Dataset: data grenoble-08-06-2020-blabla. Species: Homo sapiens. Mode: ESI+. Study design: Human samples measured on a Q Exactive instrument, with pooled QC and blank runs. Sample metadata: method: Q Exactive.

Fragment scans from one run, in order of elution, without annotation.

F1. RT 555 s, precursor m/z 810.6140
m/z 184.076, 100; 810.612, 62; 86.098, 39; 125.002, 25; 60.083, 9; 71.075, 4; 98.986, 4; 104.109, 3; 185.080, 2; 56.051, 1.

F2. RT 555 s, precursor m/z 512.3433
m/z 184.076, 100; 512.343, 74; 86.098, 37; 125.002, 23; 60.083, 9; 104.109, 7; 71.075, 3; 98.986, 1; 494.335, 1.

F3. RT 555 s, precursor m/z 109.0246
m/z 86.008, 100; 87.006, 49; 95.014, 12; 98.015, 10; 77.003, 9; 96.011, 5; 109.024, 5; 74.999, 5; 78.001, 4; 70.944, 2; 65.994, 2; 89.010, 2; 67.056, 1; 88.954, 1; 68.995, 1.

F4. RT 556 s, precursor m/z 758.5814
m/z 184.076, 100; 758.581, 59; 86.098, 39; 125.002, 25; 60.083, 8; 71.075, 4; 98.986, 3; 104.109, 3.

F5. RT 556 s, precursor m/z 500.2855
m/z 500.285, 100; 482.274, 18; 62.062, 13; 359.263, 10; 67.056, 8; 91.056, 8; 79.056, 6; 93.072, 6; 81.072, 5; 131.088, 4; 119.088, 4; 105.072, 4; 95.088, 3; 117.072, 3; 98.986, 3; 107.088, 2; 145.103, 2; 129.057, 2.

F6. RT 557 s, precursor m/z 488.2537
m/z 447.226, 100; 411.204, 47; 429.215, 33; 488.252, 33; 409.188, 19; 465.237, 17; 407.174, 16; 452.230, 6; 470.241, 4; 361.166, 4; 363.183, 3; 393.158, 2; 335.151, 2; 389.163, 2; 405.157, 2; 86.098, 2; 395.173, 2; 319.119, 2.

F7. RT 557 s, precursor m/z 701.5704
m/z 184.076, 100; 701.570, 52; 86.098, 36; 125.002, 22; 60.083, 8; 71.075, 3; 104.109, 3; 98.986, 2.

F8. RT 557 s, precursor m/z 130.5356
m/z 97.010, 100; 84.083, 63; 108.025, 49; 84.046, 43; 85.009, 41; 120.026, 31; 67.937, 13; 78.999, 11; 88.006, 11; 94.014, 11; 125.963, 7; 126.974, 6; 76.003, 6; 128.953, 4; 71.931, 4; 119.953, 4; 111.022, 4; 70.067, 4.

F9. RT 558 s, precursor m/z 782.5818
m/z 184.076, 100; 782.581, 74; 86.098, 42; 125.002, 26; 60.083, 9; 71.075, 5; 98.986, 3; 104.109, 2; 56.051, 1.

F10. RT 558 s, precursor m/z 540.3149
m/z 540.315, 100; 104.109, 58; 481.240, 16; 86.098, 16; 146.984, 14; 335.263, 5; 60.083, 4; 81.072, 3; 67.056, 3; 71.075, 3; 93.072, 2; 95.088, 2; 79.056, 2; 69.072, 1; 437.214, 1; 107.088, 1; 55.056, 1; 357.246, 1.

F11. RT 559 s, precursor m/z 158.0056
m/z 125.005, 100; 97.010, 41; 106.994, 23; 148.021, 16; 78.999, 10; 120.026, 6; 130.010, 5; 112.114, 4; 55.936, 3; 158.005, 2; 146.964, 2; 86.098, 1; 130.068, 1; 112.078, 1; 153.958, 1; 128.953, 1.

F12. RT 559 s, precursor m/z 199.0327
m/z 125.005, 100; 158.005, 44; 106.994, 41; 176.016, 37; 97.010, 25; 74.098, 17; 148.021, 10; 128.953, 10; 78.999, 10; 146.964, 9; 130.010, 6; 55.936, 6; 100.078, 5; 158.964, 5; 153.959, 4; 135.948, 4; 176.975, 3; 199.033, 2.

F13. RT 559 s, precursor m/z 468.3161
m/z 468.316, 100; 184.076, 68; 104.109, 64; 86.098, 34; 125.002, 17; 60.083, 11; 71.075, 4; 450.305, 3; 57.072, 3; 285.246, 2; 71.087, 2; 98.986, 1; 85.103, 1; 81.072, 1; 95.088, 1; 391.229, 1; 58.067, 1.

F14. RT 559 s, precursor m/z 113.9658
m/z 72.939, 100; 90.950, 47; 68.051, 34; 86.073, 31; 91.003, 30; 113.966, 22; 108.960, 7; 100.008, 6; 96.947, 6; 86.062, 6; 104.084, 5; 111.869, 4; 62.886, 4; 107.148, 3.

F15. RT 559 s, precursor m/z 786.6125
m/z 184.076, 100; 786.610, 63; 86.098, 38; 125.002, 22; 60.083, 8; 185.080, 5; 71.075, 4; 104.109, 3; 98.986, 3; 186.081, 2; 87.102, 2; 56.051, 1.

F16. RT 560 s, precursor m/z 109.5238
m/z 87.006, 100; 96.011, 13; 78.001, 8; 86.008, 7; 72.939, 2; 90.950, 1.

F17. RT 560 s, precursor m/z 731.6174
m/z 184.076, 100; 731.620, 45; 86.098, 35; 125.002, 23; 60.083, 9; 104.109, 4; 71.075, 3; 98.986, 3; 185.080, 2.

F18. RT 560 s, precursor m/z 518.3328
m/z 518.332, 100; 184.076, 73; 104.109, 69; 86.098, 42; 125.002, 23; 60.083, 13; 71.075, 4; 98.986, 3; 500.321, 3; 79.056, 2; 81.072, 2; 93.072, 2; 95.087, 1; 56.051, 1; 67.056, 1; 58.067, 1; 91.056, 1; 163.019, 1.

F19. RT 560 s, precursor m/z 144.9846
m/z 121.968, 100; 62.931, 24; 144.984, 16; 99.046, 16; 103.958, 5; 127.041, 5; 71.051, 5; 57.035, 2; 93.039, 2; 80.942, 2; 81.035, 1; 122.021, 1.

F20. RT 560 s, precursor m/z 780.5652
m/z 780.564, 100; 184.076, 76; 86.098, 45; 146.984, 20; 125.002, 20; 60.083, 8; 71.075, 6; 81.072, 5; 95.088, 5; 67.056, 4; 57.072, 4; 104.109, 3; 71.087, 3; 98.986, 2; 109.103, 2; 69.072, 2; 55.056, 2; 56.051, 2.

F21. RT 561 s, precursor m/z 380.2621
m/z 264.273, 100; 82.067, 27; 380.262, 16; 362.251, 8; 93.072, 7; 247.246, 6; 96.083, 6; 79.056, 5; 67.056, 4; 81.072, 4; 262.258, 4; 107.087, 3; 57.072, 3; 95.088, 2; 55.056, 2; 69.072, 2; 81.059, 2; 282.283, 2.

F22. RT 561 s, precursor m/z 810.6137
m/z 184.076, 100; 810.612, 60; 86.098, 40; 125.002, 25; 60.083, 9; 71.075, 4; 98.986, 4; 104.109, 3; 185.080, 2; 56.051, 1.

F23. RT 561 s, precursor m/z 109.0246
m/z 86.008, 100; 87.006, 70; 95.014, 14; 98.015, 11; 96.011, 8; 77.003, 7; 109.024, 5; 78.001, 4; 74.999, 3; 70.944, 2; 67.998, 2; 84.005, 2; 71.942, 2; 88.954, 1; 89.010, 1; 65.994, 1; 67.056, 1; 81.072, 1.

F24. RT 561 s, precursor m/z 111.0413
m/z 88.006, 100; 87.006, 98; 97.012, 85; 99.016, 26; 96.011, 16; 106.017, 9; 78.001, 9; 72.939, 5; 79.001, 5; 68.051, 3; 100.013, 3.

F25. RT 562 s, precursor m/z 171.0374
m/z 148.021, 100; 97.010, 88; 72.046, 68; 89.073, 67; 120.026, 48; 130.010, 40; 148.979, 25; 78.999, 17; 83.087, 16; 171.037, 13; 55.056, 11; 72.939, 9; 130.968, 8; 107.952, 6; 89.942, 6; 128.953, 6; 129.955, 5; 125.963, 5.

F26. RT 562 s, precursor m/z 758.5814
m/z 184.076, 100; 758.581, 65; 86.098, 35; 125.002, 23; 60.083, 8; 71.075, 4; 98.986, 3; 104.109, 3.

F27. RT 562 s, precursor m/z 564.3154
m/z 564.315, 100; 104.109, 61; 86.098, 16; 146.984, 14; 505.240, 13; 60.083, 4; 71.075, 3; 91.056, 3; 67.056, 2; 79.056, 2; 93.072, 2; 381.245, 2; 461.214, 1; 131.088, 1; 95.088, 1; 81.072, 1; 119.087, 1; 105.072, 1.

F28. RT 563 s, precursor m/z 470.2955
m/z 470.294, 100; 452.284, 28; 62.062, 27; 155.013, 14; 98.986, 11; 329.273, 11; 57.035, 7; 75.046, 5; 409.241, 4; 83.087, 3; 69.072, 3; 104.109, 3; 86.098, 2; 184.076, 2; 97.103, 2; 57.072, 2; 55.056, 2; 95.087, 1.

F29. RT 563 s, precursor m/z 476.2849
m/z 476.284, 100; 458.274, 20; 335.263, 17; 62.062, 14; 93.072, 10; 81.072, 8; 67.056, 8; 95.088, 6; 79.056, 5; 107.088, 5; 91.056, 5; 121.104, 4; 98.986, 3; 304.268, 3; 69.072, 3; 55.056, 3; 86.098, 2; 133.103, 2.

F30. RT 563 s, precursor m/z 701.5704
m/z 184.076, 100; 701.570, 53; 86.098, 37; 125.002, 24; 60.083, 8; 104.109, 4; 71.075, 4; 98.986, 2.

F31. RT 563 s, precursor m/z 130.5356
m/z 97.010, 100; 84.083, 59; 84.046, 40; 120.026, 39; 85.009, 29; 108.025, 18; 78.999, 11; 125.963, 6; 93.039, 6; 67.937, 5; 71.931, 5; 56.051, 4; 126.974, 4; 60.988, 4; 107.953, 4; 85.067, 3; 94.014, 3; 88.006, 3.

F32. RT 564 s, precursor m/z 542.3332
m/z 542.333, 100; 184.076, 66; 104.109, 60; 86.098, 35; 125.002, 18; 60.083, 12; 71.075, 5; 524.329, 2; 98.986, 2; 91.056, 2; 79.056, 1; 58.067, 1; 67.056, 1; 105.071, 1; 55.056, 1; 236.921, 1; 517.756, 1; 119.088, 1.

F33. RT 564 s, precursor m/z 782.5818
m/z 184.076, 100; 782.581, 61; 86.098, 38; 125.002, 24; 60.083, 8; 71.075, 4; 98.986, 3; 104.109, 3.

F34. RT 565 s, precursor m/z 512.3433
m/z 512.343, 100; 104.109, 81; 184.076, 56; 86.098, 38; 125.002, 19; 60.083, 13; 71.075, 5; 494.331, 2; 98.986, 2; 57.035, 2; 69.072, 1; 58.067, 1; 75.046, 1; 56.051, 1; 258.114, 1.

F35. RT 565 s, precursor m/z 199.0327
m/z 125.005, 100; 158.005, 48; 106.994, 44; 176.016, 38; 97.010, 21; 74.098, 17; 146.964, 12; 128.953, 12; 148.021, 11; 78.999, 10; 158.964, 8; 55.936, 7; 130.010, 6; 100.078, 5; 135.948, 4; 176.975, 4; 153.958, 4; 199.033, 3.

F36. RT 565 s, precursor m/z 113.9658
m/z 72.939, 100; 90.950, 35; 86.073, 33; 68.051, 27; 113.966, 19; 91.003, 17; 100.008, 9; 72.046, 6; 104.084, 5; 108.961, 5; 71.031, 4; 70.067, 4; 96.895, 3; 75.034, 3; 83.088, 3; 79.056, 3.

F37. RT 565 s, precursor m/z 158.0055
m/z 125.005, 100; 97.010, 41; 106.994, 23; 148.021, 16; 78.999, 10; 130.010, 6; 120.026, 5; 55.936, 4; 112.114, 3; 158.006, 3; 146.964, 2; 112.078, 2; 128.953, 1; 72.939, 1; 117.962, 1; 130.067, 1; 153.959, 1; 56.051, 1.

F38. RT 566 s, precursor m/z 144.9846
m/z 121.968, 100; 62.931, 29; 99.046, 22; 144.985, 16; 71.051, 5; 127.042, 4; 103.958, 4; 53.040, 2; 122.021, 2; 85.030, 2; 57.035, 1; 93.039, 1; 80.942, 1.

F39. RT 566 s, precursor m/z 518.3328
m/z 518.332, 100; 184.076, 74; 104.109, 70; 86.098, 43; 125.002, 22; 60.083, 15; 71.075, 5; 500.322, 2; 98.986, 2; 93.072, 2; 67.056, 2; 81.072, 2; 79.056, 2; 95.088, 1; 163.018, 1; 58.067, 1; 56.051, 1; 91.056, 1.

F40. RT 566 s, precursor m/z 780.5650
m/z 780.565, 100; 184.076, 69; 86.098, 42; 146.984, 22; 125.002, 18; 60.083, 6; 81.072, 5; 67.056, 5; 71.075, 5; 95.088, 4; 57.072, 4; 104.109, 3; 71.087, 3; 98.986, 2; 109.103, 2; 69.072, 1; 56.051, 1; 85.103, 1.

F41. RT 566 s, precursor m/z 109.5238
m/z 87.006, 100; 96.011, 13; 78.001, 8; 86.008, 6; 72.939, 2; 95.014, 1.

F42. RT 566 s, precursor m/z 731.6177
m/z 184.076, 100; 731.619, 55; 86.098, 37; 125.002, 22; 60.083, 8; 104.109, 4; 71.075, 3; 98.986, 2; 185.080, 2; 56.051, 1.

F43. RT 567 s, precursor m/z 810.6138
m/z 184.076, 100; 810.612, 58; 86.098, 38; 125.002, 24; 60.083, 8; 71.075, 4; 98.986, 3; 104.109, 3; 185.080, 2.

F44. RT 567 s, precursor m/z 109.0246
m/z 86.008, 100; 87.006, 60; 95.014, 12; 98.015, 11; 77.003, 11; 96.011, 7; 109.024, 4; 78.001, 4; 74.999, 4; 71.942, 2; 67.056, 2; 84.005, 2; 70.944, 1; 72.939, 1; 89.010, 1.

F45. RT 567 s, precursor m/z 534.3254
m/z 534.325, 100; 104.109, 57; 475.250, 28; 86.098, 16; 146.984, 8; 60.082, 3; 205.027, 3; 71.075, 3; 431.223, 2; 221.022, 2; 57.035, 1; 351.256, 1; 75.046, 1; 329.273, 1; 56.051, 1; 97.103, 1; 57.072, 1; 125.002, 1.

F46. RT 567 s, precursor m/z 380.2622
m/z 264.273, 100; 82.067, 24; 380.262, 14; 362.251, 9; 93.072, 6; 247.246, 6; 79.056, 6; 96.083, 5; 67.056, 5; 81.072, 4; 262.256, 3; 107.088, 3; 95.087, 2; 69.072, 2; 81.059, 2; 57.072, 2; 282.283, 2; 55.056, 2.

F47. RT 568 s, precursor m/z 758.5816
m/z 184.076, 100; 758.581, 62; 86.098, 37; 125.002, 22; 60.083, 8; 71.075, 4; 98.986, 3; 104.109, 3; 56.051, 1.

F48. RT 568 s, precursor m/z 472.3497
m/z 472.349, 100; 85.030, 43; 67.056, 14; 60.083, 12; 91.056, 11; 93.072, 11; 79.056, 10; 81.072, 9; 95.088, 6; 105.072, 6; 119.088, 5; 107.088, 4; 144.104, 4; 131.088, 3; 133.103, 3; 121.103, 3; 55.056, 3; 57.035, 2.

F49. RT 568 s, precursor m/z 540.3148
m/z 540.314, 100; 104.109, 54; 86.098, 18; 481.240, 17; 146.984, 14; 60.083, 4; 71.075, 3; 184.076, 3; 93.072, 3; 335.263, 3; 81.072, 3; 67.056, 2; 79.056, 2; 95.087, 2; 437.212, 2; 107.088, 1; 357.244, 1; 121.103, 1.

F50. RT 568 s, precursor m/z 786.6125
m/z 184.076, 100; 786.610, 56; 86.098, 38; 125.002, 24; 60.083, 8; 185.080, 6; 71.075, 4; 98.986, 3; 104.109, 3; 186.081, 2; 87.102, 2.

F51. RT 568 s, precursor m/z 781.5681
m/z 781.567, 100; 184.076, 65; 86.098, 39; 125.002, 19; 146.984, 18; 185.080, 7; 60.083, 7; 71.075, 6; 67.056, 5; 81.072, 4; 95.088, 4; 87.102, 4; 57.072, 3; 104.109, 3; 71.087, 3; 98.986, 3; 109.103, 2; 55.056, 2.

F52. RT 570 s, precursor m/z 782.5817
m/z 184.076, 100; 782.581, 54; 86.098, 42; 125.002, 26; 60.083, 9; 71.075, 4; 98.986, 3; 104.109, 3; 146.984, 1; 56.051, 1.

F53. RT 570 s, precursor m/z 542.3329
m/z 542.332, 100; 184.076, 72; 104.109, 65; 86.098, 44; 125.002, 22; 60.083, 14; 71.075, 5; 98.986, 2; 67.056, 2; 91.056, 2; 81.072, 2; 524.321, 2; 95.088, 1; 58.067, 1; 93.072, 1; 56.051, 1; 131.088, 1; 55.056, 1.

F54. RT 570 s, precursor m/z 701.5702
m/z 184.076, 100; 701.570, 54; 86.098, 35; 125.002, 23; 60.083, 8; 71.075, 4; 104.109, 3; 98.986, 3.

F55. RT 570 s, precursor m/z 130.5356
m/z 97.010, 100; 84.083, 65; 84.046, 45; 120.026, 39; 85.009, 30; 108.025, 22; 78.999, 12; 67.937, 6; 125.963, 6; 85.086, 5; 56.051, 4; 126.974, 4; 94.014, 4; 88.006, 4; 93.039, 4; 57.072, 4; 86.062, 3; 89.942, 3.

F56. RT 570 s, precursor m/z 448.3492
m/z 448.349, 100; 85.030, 64; 60.083, 14; 67.056, 11; 81.072, 10; 93.072, 8; 95.088, 8; 79.056, 6; 91.056, 5; 69.072, 4; 55.056, 4; 107.088, 4; 121.103, 4; 144.104, 3; 105.072, 3; 119.088, 3; 133.103, 3; 57.035, 3.

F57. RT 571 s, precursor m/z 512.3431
m/z 512.343, 100; 104.109, 87; 184.076, 65; 86.098, 39; 125.002, 20; 60.083, 14; 71.075, 5; 494.332, 2; 58.067, 2; 57.035, 2; 75.046, 1; 98.986, 1; 56.051, 1; 55.056, 1; 69.072, 1.

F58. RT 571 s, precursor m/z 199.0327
m/z 125.005, 100; 158.005, 49; 106.994, 40; 176.016, 39; 97.010, 21; 74.098, 16; 148.021, 11; 146.964, 10; 78.999, 9; 128.953, 9; 158.964, 7; 55.936, 6; 130.010, 6; 100.078, 5; 135.948, 4; 176.975, 4; 153.958, 3; 199.033, 2.

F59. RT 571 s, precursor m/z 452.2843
m/z 452.284, 100; 311.263, 49; 434.273, 31; 62.062, 19; 69.072, 10; 81.072, 6; 55.056, 6; 83.087, 6; 95.088, 6; 429.215, 6; 280.268, 6; 67.056, 5; 411.205, 4; 121.103, 4; 97.103, 3; 93.072, 3; 155.013, 3; 109.103, 3.

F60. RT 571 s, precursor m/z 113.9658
m/z 72.939, 100; 68.051, 38; 86.073, 37; 90.950, 34; 91.003, 29; 113.966, 19; 100.008, 14; 86.062, 8; 104.084, 7; 108.960, 6; 72.083, 5; 81.998, 4.
